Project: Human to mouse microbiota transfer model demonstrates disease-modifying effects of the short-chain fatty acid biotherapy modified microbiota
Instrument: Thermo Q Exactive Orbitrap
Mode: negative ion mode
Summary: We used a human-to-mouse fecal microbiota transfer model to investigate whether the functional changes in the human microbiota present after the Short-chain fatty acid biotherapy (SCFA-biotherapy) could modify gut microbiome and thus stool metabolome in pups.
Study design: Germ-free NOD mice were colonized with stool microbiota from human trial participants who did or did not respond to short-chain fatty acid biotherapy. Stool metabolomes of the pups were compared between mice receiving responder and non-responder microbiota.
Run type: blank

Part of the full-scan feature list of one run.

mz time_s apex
336.8921 512 6.3e4
228.1437 512 3.9e4
386.8688 513 4.0e4
461.8376 513 3.9e4
100.9931 513 4.7e4
361.8692 513 4.1e4
409.8652 514 4.2e4
693.7627 514 3.8e4
632.7928 515 4.7e4
771.7404 515 4.6e4
168.9487 515 3.8e4
384.8749 515 3.4e4
418.8625 515 3.4e4
107.0362 516 3.5e4
406.8703 517 5.9e4
95.9855 517 4.9e4
368.8853 517 3.3e4
417.9751 518 6.2e4
699.4769 518 3.9e4
587.8018 518 3.7e4
481.8436 518 3.5e4
139.0071 519 6.3e4
341.8691 519 3.7e4
629.7859 520 4.5e4
526.8344 520 4.4e4
264.0984 520 3.9e4
746.7437 520 3.6e4
534.8175 520 3.5e4
670.7566 520 3.3e4
100.9734 521 4.3e4
515.8496 521 3.9e4
100.9971 521 3.6e4
336.8959 523 8.2e4
564.7926 524 4.4e4
127.0400 524 3.7e4
158.9442 525 3.6e4
492.8320 525 3.3e4
298.6914 526 3.7e4
216.8305 526 3.3e4
100.9962 527 5.1e4
